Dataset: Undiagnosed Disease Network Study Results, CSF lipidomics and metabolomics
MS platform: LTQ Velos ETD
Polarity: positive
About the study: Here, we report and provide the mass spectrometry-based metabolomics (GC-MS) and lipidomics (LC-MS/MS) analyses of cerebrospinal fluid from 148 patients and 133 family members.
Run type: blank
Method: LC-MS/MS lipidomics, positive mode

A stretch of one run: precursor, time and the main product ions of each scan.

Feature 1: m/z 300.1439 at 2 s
113.0812   5%, 122.9779   10%, 129.0961   7%, 168.0515   6%, 172.0670   10%, 181.0010   8%, 182.0969   7%, 210.2253   9%, 221.0719   7%, 240.8772   5%, 242.2661   13%, 254.2204   11%, 256.2329   11%, 271.1780   9%, 281.2357   8%, 282.1304   82%, 283.1099   100%, 283.9535   8%

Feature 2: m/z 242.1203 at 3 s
106.0570   9%, 126.0382   14%, 128.0816   6%, 135.0696   7%, 154.1140   12%, 157.1611   6%, 169.0244   7%, 172.1798   5%, 182.1229   57%, 195.1453   18%, 196.2136   12%, 197.1573   14%, 201.0162   41%, 206.1888   10%, 214.1362   12%, 222.0175   28%, 224.1670   100%, 225.1993   38%

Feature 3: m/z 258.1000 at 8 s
98.9585   65%, 106.0891   17%, 109.1260   15%, 116.0102   8%, 125.1180   13%, 136.0196   5%, 154.9978   5%, 178.9328   8%, 185.9870   6%, 199.0945   9%, 199.9706   10%, 211.1143   9%, 213.1920   21%, 216.8876   21%, 222.1000   5%, 226.0946   8%, 240.1024   54%, 241.1912   100%

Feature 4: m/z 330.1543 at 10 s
124.0018   3%, 151.9596   4%, 165.0763   6%, 175.1642   3%, 186.0091   32%, 206.9881   100%, 252.2143   6%, 252.8518   3%, 257.9734   12%, 267.0014   12%, 270.2248   7%, 272.2069   16%, 273.0105   4%, 287.9120   7%, 295.1156   4%, 306.9057   4%, 312.0394   13%, 313.1786   44%

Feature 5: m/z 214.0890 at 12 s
70.0322   21%, 72.0689   11%, 114.1084   24%, 122.9395   11%, 135.0641   8%, 138.1418   28%, 142.0315   22%, 152.1221   17%, 157.0522   10%, 158.0387   100%, 168.0817   31%, 172.1513   6%, 179.1504   23%, 186.9519   5%, 196.1060   85%, 197.0894   72%, 197.7640   53%

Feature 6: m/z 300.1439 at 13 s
82.9990   4%, 95.0637   9%, 106.1344   6%, 114.0456   5%, 155.0913   4%, 165.0936   5%, 189.2301   4%, 211.9541   6%, 238.1558   6%, 240.2977   7%, 241.0684   4%, 247.2640   4%, 254.2971   5%, 264.0789   5%, 265.2017   6%, 272.2422   5%, 282.0973   71%, 283.1593   100%

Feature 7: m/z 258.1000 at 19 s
98.9241   46%, 117.0104   5%, 120.9642   8%, 131.0055   4%, 162.0034   14%, 168.0039   7%, 169.2111   8%, 174.1421   6%, 180.1959   9%, 186.0653   9%, 212.2148   16%, 214.1733   5%, 216.2689   10%, 216.9464   16%, 223.1785   4%, 240.0361   84%, 241.0192   100%, 242.1514   6%

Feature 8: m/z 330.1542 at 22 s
107.9057   7%, 123.0932   8%, 124.1075   8%, 145.1078   7%, 165.0713   5%, 186.0963   35%, 187.0819   7%, 207.0094   100%, 244.9038   5%, 253.1283   7%, 256.1402   7%, 258.1125   5%, 267.9351   6%, 271.1138   9%, 272.0789   9%, 298.1541   5%, 312.1480   16%, 313.1539   32%

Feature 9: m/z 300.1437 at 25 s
106.0163   16%, 115.1040   9%, 152.1193   8%, 152.9909   8%, 163.0543   17%, 168.0706   17%, 184.0182   7%, 202.1125   14%, 205.2174   27%, 210.1899   10%, 212.1149   25%, 215.0215   11%, 247.1629   11%, 258.1512   10%, 259.0878   12%, 266.1638   6%, 282.2227   99%, 283.1758   100%

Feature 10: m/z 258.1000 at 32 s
98.9723   100%, 137.0347   13%, 146.9828   5%, 172.1686   9%, 179.0997   9%, 183.0394   6%, 198.2093   23%, 205.0963   9%, 212.9213   8%, 214.0901   10%, 216.2298   29%, 217.1911   32%, 222.0583   6%, 223.2601   14%, 230.9792   7%, 235.1329   4%, 241.1652   71%, 242.7317   8%

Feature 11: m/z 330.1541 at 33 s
132.9525   6%, 165.1368   5%, 169.0661   5%, 175.0213   5%, 186.1457   37%, 187.1498   10%, 207.0758   100%, 208.1871   7%, 256.2535   6%, 258.1752   6%, 272.1802   16%, 284.0895   9%, 285.2513   6%, 288.1978   6%, 289.0426   5%, 295.3246   5%, 312.2685   20%, 313.2351   27%

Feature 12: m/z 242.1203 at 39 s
80.9324   4%, 100.0657   7%, 104.9995   7%, 114.0973   8%, 156.0305   4%, 165.8722   13%, 182.0569   31%, 183.0612   9%, 186.0093   4%, 196.1700   7%, 199.0902   20%, 201.0186   3%, 201.9678   4%, 208.1874   8%, 210.0814   5%, 219.0654   3%, 224.0256   100%, 225.0083   38%

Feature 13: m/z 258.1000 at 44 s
84.9134   4%, 99.0653   100%, 124.9941   3%, 151.1740   9%, 152.1845   3%, 158.1076   4%, 174.0076   5%, 179.0755   2%, 193.9944   8%, 198.2007   22%, 200.1413   5%, 216.2394   11%, 216.8957   13%, 222.2018   8%, 223.0272   14%, 223.7820   7%, 240.0728   64%, 241.2272   58%

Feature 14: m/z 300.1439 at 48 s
135.0854   20%, 144.1412   8%, 147.0174   11%, 156.0197   9%, 160.0371   8%, 164.0275   9%, 168.1143   25%, 190.0981   6%, 212.1540   7%, 225.1834   7%, 226.2204   6%, 240.2292   15%, 241.1283   7%, 259.7808   17%, 264.2625   12%, 278.2753   7%, 282.2510   78%, 283.1021   100%

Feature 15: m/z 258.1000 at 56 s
85.0917   13%, 99.0432   48%, 108.8992   9%, 145.9931   7%, 161.1101   6%, 168.1558   8%, 171.1356   9%, 178.1059   11%, 184.0971   21%, 186.0242   5%, 197.9787   13%, 198.9677   17%, 214.0773   7%, 225.0752   6%, 228.0706   7%, 229.1607   15%, 240.1508   64%, 241.0224   100%

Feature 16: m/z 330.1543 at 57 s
72.0483   5%, 97.0257   5%, 145.0387   9%, 165.1744   3%, 186.0465   23%, 188.0460   3%, 203.0057   6%, 207.0474   100%, 245.0843   3%, 248.9620   4%, 258.2270   8%, 267.2040   5%, 268.1699   4%, 272.2053   14%, 285.2742   8%, 295.1341   4%, 312.3092   17%, 313.2118   21%

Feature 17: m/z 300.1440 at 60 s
106.0257   5%, 107.0788   5%, 115.0336   6%, 150.1489   4%, 170.9759   7%, 181.1087   4%, 193.1056   5%, 208.2247   7%, 237.2107   7%, 240.1022   15%, 242.2441   8%, 254.1180   7%, 255.2002   12%, 265.1599   6%, 266.2177   4%, 282.1454   58%, 283.0228   100%, 284.2009   7%

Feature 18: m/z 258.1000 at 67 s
98.9924   57%, 126.9996   3%, 153.9921   8%, 156.0631   5%, 158.0829   3%, 166.1696   4%, 182.1096   6%, 199.0421   10%, 211.9421   7%, 216.2632   9%, 216.9371   29%, 223.0174   8%, 229.2221   4%, 230.0321   10%, 231.1526   4%, 238.8578   5%, 240.0041   63%, 241.1418   100%

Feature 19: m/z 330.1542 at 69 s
100.0504   7%, 137.0408   8%, 169.0454   5%, 186.0425   45%, 188.1724   4%, 207.0146   100%, 230.2050   6%, 244.9488   5%, 253.1287   9%, 256.3055   4%, 258.1759   13%, 267.1280   6%, 269.3251   5%, 271.2701   7%, 272.2428   11%, 285.2371   7%, 312.1895   16%, 313.2167   39%

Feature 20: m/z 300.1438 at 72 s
96.9317   6%, 126.9281   3%, 128.1388   5%, 137.9407   4%, 149.1485   3%, 164.9501   4%, 168.0536   5%, 194.1392   12%, 206.2036   3%, 209.9899   9%, 214.0778   4%, 223.2389   7%, 254.1885   4%, 256.1431   3%, 264.7964   8%, 270.2033   3%, 282.2383   70%, 283.1685   100%

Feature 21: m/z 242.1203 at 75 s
98.0733   4%, 100.1075   7%, 112.0100   6%, 121.0496   7%, 154.0337   10%, 168.1590   8%, 169.1077   8%, 180.9957   16%, 182.1048   35%, 184.1678   5%, 185.0517   9%, 194.0410   8%, 196.1416   8%, 197.0861   7%, 214.1793   5%, 222.9870   12%, 224.0957   100%, 225.1384   58%

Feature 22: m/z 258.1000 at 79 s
98.9721   48%, 127.0264   11%, 138.0029   9%, 139.0537   11%, 152.1984   5%, 166.0746   9%, 167.0273   14%, 173.0267   6%, 174.0663   8%, 183.1574   7%, 186.1037   21%, 198.0580   6%, 216.9302   50%, 224.2087   6%, 226.1557   17%, 239.1638   11%, 240.1745   59%, 241.1934   100%

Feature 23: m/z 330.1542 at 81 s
88.0830   8%, 135.9335   5%, 138.8798   5%, 186.0246   29%, 207.1562   100%, 212.9049   6%, 221.2128   11%, 235.2503   5%, 244.9123   6%, 267.0921   10%, 270.1681   8%, 272.1434   34%, 284.1058   8%, 285.7160   9%, 288.1412   8%, 289.0904   6%, 312.2416   13%, 313.1740   56%

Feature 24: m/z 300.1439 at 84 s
113.9981   12%, 116.0249   8%, 123.9720   7%, 165.0286   7%, 195.1798   12%, 209.0654   12%, 212.1833   18%, 214.8606   8%, 221.9300   7%, 225.1790   12%, 236.1547   6%, 241.0741   27%, 243.2459   6%, 254.2557   7%, 258.7957   13%, 272.2699   14%, 282.1542   65%, 283.1076   100%

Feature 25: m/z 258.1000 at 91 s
99.1014   44%, 168.0849   5%, 173.0439   8%, 177.1674   4%, 179.1254   20%, 179.9416   3%, 186.2067   3%, 186.9164   10%, 201.1526   17%, 213.1529   4%, 214.9523   9%, 216.0485   7%, 217.1599   29%, 225.1151   3%, 226.0916   11%, 239.0075   9%, 240.1144   21%, 241.1735   100%

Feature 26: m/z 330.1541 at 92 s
139.1215   5%, 165.0575   6%, 186.1273   24%, 187.0062   6%, 188.1823   4%, 207.1508   100%, 212.8642   5%, 246.8077   7%, 253.2375   4%, 258.2681   10%, 266.9362   5%, 269.2963   8%, 272.2713   16%, 285.2822   6%, 289.0393   4%, 312.2909   11%, 313.1408   18%, 315.2504   6%

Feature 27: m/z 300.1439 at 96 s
93.0450   8%, 98.1228   8%, 109.0798   8%, 114.1465   5%, 133.8549   5%, 168.0484   15%, 181.0872   9%, 208.2325   11%, 209.2609   8%, 226.1908   21%, 241.1418   16%, 242.0978   6%, 252.0175   8%, 254.1300   17%, 264.2177   12%, 265.2715   18%, 282.1396   92%, 283.0706   100%

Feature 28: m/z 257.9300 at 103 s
71.0873   7%, 98.9347   13%, 100.1197   14%, 108.0312   7%, 111.0738   8%, 121.9516   6%, 151.0791   11%, 164.8425   11%, 168.0857   11%, 182.1311   20%, 183.2293   9%, 197.0107   9%, 198.1874   16%, 216.9665   22%, 229.0923   14%, 239.1696   24%, 239.9581   53%, 241.0822   100%

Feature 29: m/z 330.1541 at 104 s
124.0727   6%, 145.1252   6%, 185.9762   28%, 188.1462   8%, 207.1131   100%, 208.1044   5%, 229.1590   7%, 244.8944   5%, 250.8851   5%, 255.2077   6%, 256.2021   7%, 266.9444   9%, 271.0731   5%, 272.2975   17%, 295.2220   5%, 312.3100   28%, 313.1268   45%, 314.0337   5%

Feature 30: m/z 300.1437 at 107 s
114.1007   8%, 123.9201   7%, 128.0186   4%, 144.1061   6%, 168.0018   12%, 193.0883   4%, 194.0663   14%, 198.0258   4%, 201.9242   4%, 210.2038   7%, 215.1389   6%, 226.9583   9%, 232.1203   15%, 240.0253   5%, 242.2185   4%, 276.8505   4%, 282.0616   90%, 283.1030   100%

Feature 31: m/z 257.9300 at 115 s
98.9547   12%, 127.9866   10%, 138.1079   7%, 165.8410   12%, 173.1016   8%, 182.1346   7%, 185.9890   9%, 197.0043   7%, 198.1475   10%, 211.1723   7%, 213.1490   12%, 216.9283   14%, 221.0950   12%, 222.1551   7%, 223.1260   37%, 239.2574   10%, 241.1484   100%, 242.2632   5%

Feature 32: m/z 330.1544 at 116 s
124.0563   4%, 145.1625   5%, 165.0604   3%, 186.1097   19%, 203.0209   6%, 207.2163   100%, 211.0565   6%, 213.1840   5%, 226.1896   6%, 256.2440   5%, 271.2258   5%, 272.1799   9%, 284.2127   4%, 299.0674   6%, 312.1765   47%, 313.2471   25%, 315.2574   4%, 320.0367   4%

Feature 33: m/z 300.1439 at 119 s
93.1045   7%, 95.0931   6%, 101.0223   6%, 112.0219   10%, 116.0913   7%, 140.1644   6%, 153.1790   8%, 163.1257   10%, 165.2075   13%, 180.8380   6%, 226.1679   13%, 239.9975   27%, 241.0045   18%, 242.1166   14%, 254.2889   11%, 264.1814   9%, 265.2831   10%, 283.2133   100%

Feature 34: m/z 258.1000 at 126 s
99.0176   56%, 102.0621   9%, 137.0921   15%, 139.9895   7%, 153.1379   7%, 162.0981   6%, 181.0590   6%, 186.0594   5%, 195.0820   6%, 198.1980   8%, 201.1279   12%, 213.1389   8%, 216.2418   6%, 217.0113   14%, 223.0858   23%, 234.8667   6%, 240.1542   68%, 241.1697   100%

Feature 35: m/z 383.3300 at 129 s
123.1094   5%, 157.0773   9%, 163.1004   5%, 225.1958   4%, 239.0806   3%, 243.2686   4%, 247.3130   5%, 253.1831   8%, 262.9353   3%, 269.2154   3%, 271.2106   7%, 284.8615   100%, 295.2780   5%, 337.2859   4%, 339.1998   6%, 347.1516   3%, 365.1817   66%, 366.4019   8%

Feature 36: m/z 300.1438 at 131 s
135.0106   4%, 138.0258   5%, 147.0368   5%, 164.2001   12%, 168.1716   11%, 181.1550   6%, 181.8717   6%, 190.1746   5%, 205.1612   4%, 209.0006   7%, 225.1866   7%, 237.1471   4%, 252.1368   6%, 258.0155   6%, 265.3015   7%, 272.2728   8%, 282.2696   57%, 283.2640   100%

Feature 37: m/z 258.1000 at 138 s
98.9723   25%, 152.0471   6%, 156.0231   9%, 160.1099   7%, 169.0999   5%, 170.1748   5%, 173.0208   8%, 181.0815   7%, 199.0497   14%, 200.0810   9%, 201.1961   14%, 212.0770   5%, 216.9040   17%, 222.0798   5%, 223.1663   10%, 225.8960   28%, 240.2320   79%, 241.0427   100%

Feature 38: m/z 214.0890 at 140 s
108.0055   9%, 114.1100   4%, 116.1546   17%, 126.0165   15%, 139.0025   3%, 143.1077   8%, 151.1153   4%, 152.9468   1%, 161.1564   4%, 164.0829   6%, 168.0245   9%, 168.8503   6%, 172.2195   3%, 182.1937   11%, 185.9631   15%, 186.8207   6%, 196.1850   100%, 197.2495   83%

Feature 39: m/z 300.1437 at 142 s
84.0732   1%, 109.0819   1%, 111.0210   2%, 168.1562   3%, 174.0789   2%, 199.9567   2%, 208.0998   2%, 232.2695   3%, 234.1531   1%, 236.2139   1%, 254.3084   4%, 256.3022   3%, 258.2184   5%, 266.2109   1%, 269.2512   5%, 272.1857   6%, 282.1435   31%, 283.2190   100%

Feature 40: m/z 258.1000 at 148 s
95.0210   6%, 115.9253   4%, 128.0169   4%, 157.0024   5%, 165.2131   6%, 197.0720   3%, 198.2092   11%, 199.0835   4%, 200.1212   7%, 211.1388   5%, 212.0297   4%, 213.1058   5%, 215.0357   5%, 217.0578   5%, 225.2723   6%, 238.9298   4%, 240.2482   56%, 241.1720   100%

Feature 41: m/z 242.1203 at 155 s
78.9332   9%, 123.0552   17%, 142.1827   7%, 154.9100   7%, 161.0890   13%, 169.1913   18%, 180.1437   7%, 181.2072   16%, 182.0500   100%, 184.1140   20%, 185.0117   14%, 198.0767   22%, 200.0825   55%, 201.1769   13%, 210.0281   12%, 211.0899   38%, 224.1528   67%, 225.1594   17%

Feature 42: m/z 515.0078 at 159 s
104.9921   34%, 186.9952   100%, 268.9177   3%, 268.9984   50%

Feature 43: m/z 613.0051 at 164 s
104.9919   12%, 128.9536   8%, 144.9849   11%, 159.0005   3%, 186.9952   30%, 226.9877   100%, 241.0031   19%, 268.9984   41%, 308.9919   4%, 390.9923   2%, 435.7602   4%, 453.7655   3%, 465.4491   2%, 508.7986   2%, 515.7240   10%, 533.7332   6%, 552.7109   2%, 570.7273   7%

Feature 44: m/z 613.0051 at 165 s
356.0676   1%, 390.9473   2%, 405.0518   1%, 448.9178   5%, 473.0078   1%, 515.6703   3%, 526.9927   1%, 530.8522   14%, 552.6947   3%, 553.4832   3%, 554.8578   100%, 566.9704   2%, 568.3307   9%, 568.9606   52%, 583.2635   1%, 594.9518   1%

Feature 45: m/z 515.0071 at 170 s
104.9920   32%, 111.8596   2%, 128.9535   5%, 186.9950   100%, 198.2050   2%, 243.0191   2%, 249.9157   2%, 268.8975   5%, 268.9981   42%, 283.7662   2%, 311.1382   2%, 350.8374   4%, 435.7574   2%, 485.1019   2%

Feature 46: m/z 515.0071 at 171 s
195.0110   3%, 269.0153   2%, 325.1084   2%, 327.3938   2%, 349.3856   3%, 350.9031   8%, 384.3041   2%, 385.2668   2%, 430.8950   4%, 431.8448   5%, 432.9255   100%, 441.3557   2%, 455.3014   2%, 456.7459   2%, 496.6715   4%, 497.3201   17%, 498.3848   4%, 506.1791   3%

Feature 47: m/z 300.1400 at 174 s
72.0818   10%, 113.9283   16%, 126.0371   11%, 137.9844   17%, 139.0270   15%, 157.0383   9%, 164.9062   33%, 168.1359   17%, 171.0651   8%, 201.9522   7%, 203.2527   8%, 207.2274   14%, 222.1960   11%, 224.2466   13%, 226.1099   56%, 242.1774   11%, 282.2460   67%, 283.1371   100%

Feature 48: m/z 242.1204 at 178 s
70.0844   6%, 121.9095   5%, 141.9620   4%, 153.1934   9%, 182.0435   68%, 196.1501   11%, 197.1793   16%, 198.1335   3%, 200.2168   11%, 201.0696   4%, 202.9123   3%, 206.2114   18%, 214.1037   16%, 223.1723   7%, 224.2217   100%, 225.2567   33%, 226.1736   6%, 228.0035   5%

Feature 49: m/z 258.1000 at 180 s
98.0159   3%, 98.9770   50%, 107.0935   13%, 121.1093   3%, 125.1330   6%, 127.8433   5%, 141.1207   10%, 180.1467   3%, 197.9414   3%, 199.0986   7%, 213.0075   15%, 214.8862   6%, 216.2694   13%, 217.1124   3%, 223.2710   9%, 226.2151   15%, 240.2786   100%, 241.1753   80%

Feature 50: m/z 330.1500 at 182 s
124.1526   5%, 145.0574   9%, 186.0331   29%, 198.1378   3%, 207.1457   100%, 208.0285   5%, 244.8612   7%, 247.2509   6%, 253.0831   5%, 258.3012   4%, 272.2665   9%, 281.1293   10%, 284.2836   3%, 289.0547   5%, 295.1992   4%, 312.2930   33%, 313.3296   29%, 315.1480   4%

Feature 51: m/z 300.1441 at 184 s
93.0449   2%, 152.1755   2%, 164.9983   1%, 168.1335   1%, 192.1991   3%, 200.0444   3%, 212.2428   2%, 225.0354   3%, 239.9017   9%, 242.1360   2%, 252.2019   2%, 257.2408   1%, 258.1860   1%, 264.0674   1%, 282.1511   16%, 283.0856   35%, 291.1822   2%, 300.1407   100%

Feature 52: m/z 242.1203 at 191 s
70.0223   12%, 73.9999   9%, 128.1586   8%, 138.0075   9%, 169.0857   14%, 178.1610   8%, 181.0505   19%, 182.1261   27%, 184.0286   8%, 193.9384   8%, 195.9945   23%, 200.1177   17%, 200.9632   13%, 206.2169   8%, 214.0956   8%, 224.1033   100%, 225.1044   65%, 225.9685   33%

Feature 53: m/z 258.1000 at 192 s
73.0314   5%, 93.1316   4%, 96.1073   4%, 99.0312   39%, 112.1369   4%, 134.1799   6%, 141.0803   8%, 153.1941   5%, 155.0498   12%, 156.0224   17%, 166.1002   9%, 169.1847   3%, 183.0898   5%, 184.1692   5%, 216.8463   13%, 230.0644   18%, 240.1712   49%, 241.1749   100%

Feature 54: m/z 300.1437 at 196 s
85.0683   15%, 100.0514   10%, 111.0626   11%, 121.0983   9%, 123.8764   10%, 145.1333   8%, 153.0174   10%, 155.9625   33%, 164.9916   33%, 212.1809   11%, 215.1965   10%, 222.1837   12%, 230.2352   13%, 239.2015   12%, 241.0438   43%, 259.2981   12%, 268.3154   22%, 283.2088   100%

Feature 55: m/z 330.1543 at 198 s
124.0707   6%, 145.0491   5%, 165.1225   7%, 169.0955   7%, 186.0698   12%, 187.0174   4%, 198.0315   6%, 207.0426   100%, 214.1272   4%, 244.9536   8%, 247.1044   4%, 253.1813   6%, 258.1776   5%, 266.8803   4%, 268.2067   8%, 272.1588   15%, 312.1815   25%, 313.1596   31%

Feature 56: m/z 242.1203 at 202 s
85.8707   7%, 106.0809   7%, 113.0165   7%, 124.0789   7%, 162.9223   12%, 172.0013   7%, 181.9469   44%, 182.8748   5%, 186.0249   5%, 197.0007   6%, 200.1237   13%, 207.1609   17%, 210.1068   24%, 213.0850   4%, 213.9525   23%, 224.1559   100%, 225.1497   81%, 226.0264   14%

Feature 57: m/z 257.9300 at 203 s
98.9814   6%, 123.1144   9%, 128.0448   5%, 157.1578   13%, 185.1894   8%, 196.9848   9%, 198.1104   23%, 199.1895   6%, 201.0487   18%, 208.9564   8%, 215.1816   15%, 216.8928   50%, 225.0538   5%, 226.1189   26%, 229.2094   5%, 234.9615   13%, 239.9385   24%, 241.1183   100%

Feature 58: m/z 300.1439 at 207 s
120.0780   9%, 164.9049   22%, 168.0628   11%, 195.0682   6%, 200.1467   10%, 209.1444   7%, 212.1028   11%, 224.1341   14%, 230.9353   9%, 237.1160   5%, 239.2091   9%, 240.2251   15%, 258.1057   18%, 282.0859   61%, 283.0781   100%, 284.0442   5%, 285.0179   6%, 291.2256   9%

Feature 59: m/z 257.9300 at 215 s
82.1004   11%, 98.9515   7%, 111.8533   10%, 143.8565   38%, 163.1852   13%, 165.8250   20%, 180.1083   9%, 197.0232   9%, 201.1568   13%, 212.1650   9%, 216.0951   13%, 216.9315   10%, 225.1557   13%, 226.2217   13%, 237.0885   21%, 239.1357   24%, 240.1424   100%, 241.1047   75%

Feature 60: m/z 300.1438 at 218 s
133.0029   6%, 139.0861   5%, 158.1892   5%, 160.0699   8%, 168.0081   9%, 179.0822   5%, 200.0617   9%, 222.0308   4%, 224.1924   6%, 226.1116   9%, 252.1658   9%, 254.2008   7%, 265.0572   14%, 272.0310   10%, 273.3255   8%, 277.0839   8%, 282.1673   87%, 283.1322   100%
